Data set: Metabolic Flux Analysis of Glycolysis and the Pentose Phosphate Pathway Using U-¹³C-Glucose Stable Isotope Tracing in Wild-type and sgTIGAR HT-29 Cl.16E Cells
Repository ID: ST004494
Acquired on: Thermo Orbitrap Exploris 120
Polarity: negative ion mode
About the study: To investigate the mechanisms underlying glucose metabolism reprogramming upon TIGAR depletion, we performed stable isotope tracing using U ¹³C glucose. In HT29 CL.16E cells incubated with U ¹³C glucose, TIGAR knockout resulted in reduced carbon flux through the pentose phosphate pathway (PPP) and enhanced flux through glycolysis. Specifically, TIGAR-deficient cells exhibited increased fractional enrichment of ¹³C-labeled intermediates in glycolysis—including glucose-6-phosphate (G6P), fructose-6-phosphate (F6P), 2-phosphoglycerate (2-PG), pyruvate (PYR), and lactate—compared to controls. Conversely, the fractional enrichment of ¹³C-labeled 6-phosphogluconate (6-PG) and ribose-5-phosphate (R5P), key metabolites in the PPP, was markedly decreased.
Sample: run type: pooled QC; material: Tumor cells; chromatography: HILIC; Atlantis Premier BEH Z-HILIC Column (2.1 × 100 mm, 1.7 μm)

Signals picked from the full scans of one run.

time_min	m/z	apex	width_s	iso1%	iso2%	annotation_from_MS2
5.34	809.1555	8.6e5	2	32	7
5.34	1044.1349	8.5e5	2	41	10
5.34	869.0919	4.1e5	2	31	14
5.34	731.0704	3.9e5	2	24	-
5.34	421.1574	3.7e5	2	19	-
5.34	1038.1257	3.5e5	2	-	-
5.34	847.1093	3.4e5	2	28	13
5.35	544.0545	2.9e5	2	21	10
5.36	528.0808	1.1e6	2	16	5
5.36	442.0730	8.6e5	2	14	-
5.36	550.0614	8.2e5	2	19	7
5.36	719.0965	5.5e5	2	24	-
5.36	633.0902	5.3e5	2	21	-
5.36	655.0716	3.9e5	2	16	-
5.36	566.0353	3.3e5	2	-	-
5.36	741.0783	3.0e5	2	24	-
5.36	824.1062	3.0e5	2	23	-
5.37	403.5552	7.5e5	4	29	-
5.37	464.0549	7.1e5	2	13	-
5.37	808.1177	6.2e5	3	21	-
5.37	705.0808	3.0e5	2	-	-
5.38	428.0574	4.0e5	2	12	-
5.38	514.0655	3.9e5	2	17	-
5.38	536.0459	3.8e5	2	17	-
5.38	522.0305	3.6e5	2	17	3
5.38	500.0503	3.1e5	2	15	-
5.39	508.0146	3.2e5	2	16	-
5.39	677.0496	3.0e5	2	23	-
5.43	632.2044	2.3e6	4	27	7	C23H38NO19-
5.43	714.2076	3.4e5	3	30	9
5.57	814.0424	4.7e5	4	-	-
5.58	606.0737	2.8e8	2	21	6
5.58	628.0553	1.4e7	3	19	5
5.58	684.0509	1.9e6	2	-	-
5.58	705.9981	1.8e6	2	38	15
5.58	563.0677	1.1e6	3	24	10
5.58	953.5772	9.6e5	3	62	-
5.58	644.0286	9.4e5	3	22	16
5.58	628.5558	8.6e5	2	14	-
5.58	494.0472	6.8e5	2	19	-
5.58	558.0633	6.8e5	2	13	-
5.58	666.0122	3.7e5	3	23	-
5.58	961.5627	3.6e5	2	35	-
5.58	880.0580	2.9e5	3	-	-
5.58	858.0750	2.8e5	2	-	-
5.59	650.0371	2.4e6	3	19	5
5.59	710.0568	1.2e6	3	23	5
5.59	732.0406	1.1e6	4	22	-
5.59	639.0465	1.1e6	2	17	-
5.59	942.5840	8.0e5	2	66	-
5.59	748.0149	5.0e5	4	26	-
5.59	964.5664	5.0e5	2	-	-
5.59	663.0492	3.7e5	2	-	-
5.59	726.0297	3.7e5	3	16	-
5.59	798.0520	3.4e5	2	-	-
5.59	639.5483	3.3e5	3	58	-
5.59	647.0347	2.9e5	2	44	-
5.60	820.0353	4.1e5	2	20	-
5.60	713.0319	3.6e5	3	32	-
5.63	391.0214	5.1e5	2	14	-
5.63	614.1004	4.3e5	2	24	-
5.63	439.0114	4.1e5	3	10	-
5.63	521.0148	2.9e5	4	13	-
5.64	627.0954	1.3e7	2	20	6	C16H29N4O18P2-
5.64	412.9692	3.3e6	2	19	5
5.64	649.0774	2.9e6	2	18	6	C16H28N4NaO18P2-
5.64	671.0593	1.5e6	2	19	6
5.64	985.1098	1.3e6	2	27	8
5.64	963.1280	9.4e5	2	30	9
5.64	693.0411	7.8e5	2	19	-
5.64	1007.0920	4.7e5	2	32	-
5.64	417.0302	3.1e5	3	-	-
5.68	453.0179	6.1e5	2	-	-
5.69	393.1084	5.2e5	2	13	-
5.69	804.2172	7.2e5	3	30	10
5.69	412.8692	4.9e5	5	15	-
5.69	398.8858	3.4e5	5	-	-
5.70	414.8456	1.1e7	4	6	3
5.70	390.9000	1.1e6	5	-	-
5.70	512.8225	9.3e5	5	6	6
5.70	488.8769	6.2e5	4	-	-
5.70	586.8536	4.1e5	3	-	-
5.71	436.8275	1.5e6	4	5	-
5.72	556.7864	2.9e5	5	-	-
5.73	630.8177	4.2e5	6	-	-
5.74	535.0367	7.7e5	2	18	4	C14H21N2O16P2-
5.75	434.8650	6.5e5	7	-	-
5.76	532.8422	5.2e5	7	-	-
5.77	613.1393	1.1e7	2	24	6
5.77	733.0980	6.4e5	3	23	7
5.77	831.0746	3.4e5	3	21	-
5.77	750.7754	3.1e5	6	-	-
5.77	554.8233	5.0e5	6	-	-
5.77	652.7992	4.5e5	6	-	-
5.78	456.8459	5.5e5	6	-	-
5.80	402.9945	5.0e6	2	10	4	Uridine 5'-diphosphate, C9H14N2O12P2 [M-H]-
5.80	685.0058	3.4e6	2	19	6
5.80	706.9881	9.1e5	2	-	-
5.80	804.9625	5.7e5	2	22	-
5.80	782.9816	4.8e5	2	-	-
5.80	902.9392	4.0e5	1	-	-
5.80	924.9216	3.0e5	1	-	-
5.80	565.0471	1.4e8	2	17	5
5.80	587.0291	2.4e6	2	16	5
5.80	664.9732	7.0e5	2	-	-
5.80	545.9820	5.8e5	2	-	-
5.80	563.0324	5.3e5	2	17	-
5.80	992.0772	3.5e5	2	-	-
5.81	798.0641	1.1e6	2	31	-
5.81	448.0038	4.8e5	2	-	-
5.81	535.0360	3.4e5	2	-	-
5.81	820.0478	3.1e5	1	-	-
5.81	566.1229	3.0e5	5	19	-
5.82	426.0216	1.7e7	3	13	3
5.82	508.0122	5.5e5	3	22	17
5.82	659.0395	5.0e5	2	-	-
5.83	730.0759	6.1e5	2	14	-
5.83	755.0737	4.8e5	3	34	-
5.83	941.1107	4.6e5	2	-	-
5.83	637.0571	3.9e5	2	24	-
5.83	421.0639	2.3e6	2	9	3
5.83	632.0992	2.1e6	2	16	5
5.83	843.1345	1.6e6	2	22	6
5.83	865.1160	1.4e6	2	24	-
5.83	654.0812	1.1e6	2	16	-
5.83	501.0298	7.5e5	2	11	-
5.83	752.0575	6.8e5	3	20	6
5.83	963.0922	6.3e5	2	26	-
5.83	519.0403	5.1e5	2	10	-
5.83	443.0460	3.8e5	3	-	-
5.83	523.0118	3.4e5	2	-	-
5.83	887.0985	2.9e5	2	21	-
5.84	985.0746	3.7e5	3	23	-
5.84	541.0237	3.6e5	4	-	-
5.84	774.0396	3.3e5	3	-	-
5.85	424.0487	3.4e5	3	16	-
5.85	497.1014	3.2e5	2	17	7
5.85	872.0164	3.2e5	4	-	-
5.88	467.0911	1.2e6	3	18	8
5.98	467.0911	3.1e5	3	-	-
6.01	402.9945	3.5e6	3	11	3
6.01	608.2114	9.4e5	4	22	5	C25H39NO14P-
6.01	829.2327	6.1e5	4	27	7
6.01	646.1671	6.0e5	5	19	5
6.01	851.2139	4.1e5	6	26	9
6.01	974.3424	4.1e5	4	37	10
6.01	1012.2982	3.9e5	4	31	12
6.01	668.1490	3.2e5	6	18	-
6.02	791.2771	1.1e6	4	26	7
6.02	630.1934	1.0e6	5	20	5
6.02	813.2587	8.7e5	5	27	7
6.02	996.3240	5.2e5	4	30	10
6.02	731.2560	2.9e5	4	21	6
6.03	480.9813	3.4e5	3	12	-
6.04	712.1963	4.3e5	7	24	-
6.06	529.1311	2.8e5	8	16	4
6.13	513.0963	7.5e5	3	21	10
6.13	439.0960	6.4e5	4	17	8
6.16	393.0103	3.6e5	4	9	3
6.18	588.0747	2.5e6	3	20	5
6.22	647.9159	5.3e5	9	-	-
6.24	505.9879	5.6e7	4	12	3
6.24	587.9784	2.6e7	5	27	17
6.24	527.9564	1.3e7	4	34	12
6.24	426.0217	4.5e6	4	12	4
6.24	516.9726	4.2e6	4	40	-
6.24	528.4584	2.4e6	4	27	3
6.24	549.9381	2.0e6	6	-	-
6.24	410.9135	1.9e6	3	22	16
6.24	792.4431	1.6e6	4	75	-
6.24	1034.9529	1.4e6	4	42	26
6.24	466.0016	1.4e6	4	21	16
6.24	712.1604	8.8e5	3	30	12
6.24	607.9238	8.5e5	4	24	16
6.24	545.9677	7.4e5	4	30	15
6.24	711.0234	6.0e5	5	36	20
6.24	562.9056	5.2e5	6	22	-
6.24	565.9539	5.2e5	3	20	-
6.24	1012.9825	3.0e5	4	37	-
6.25	392.9030	6.5e6	5	18	15
6.25	781.4553	1.9e6	4	62	-
6.25	609.9602	1.7e6	6	29	18
6.25	538.9486	1.2e6	5	55	-
6.25	803.4333	8.9e5	5	70	-
6.25	1045.9396	8.0e5	3	81	-
6.25	508.0125	4.0e5	5	32	15
6.25	408.0112	3.3e5	4	-	-
6.25	447.9909	7.3e5	4	21	16
6.25	669.9681	3.6e5	4	42	42
6.25	551.9378	3.3e5	6	-	-
6.26	625.9340	8.0e5	7	-	-
6.27	814.4244	4.6e5	5	64	-
6.28	550.9400	6.3e5	6	-	-
6.29	631.9414	5.0e5	10	29	16
6.29	751.9942	3.7e5	3	51	-
6.29	741.0035	3.0e5	4	82	-
6.30	476.5184	2.9e5	4	47	-
6.31	425.0802	1.2e7	4	16	8
6.31	954.0490	7.8e5	4	35	21
6.31	976.0297	5.1e5	4	40	25
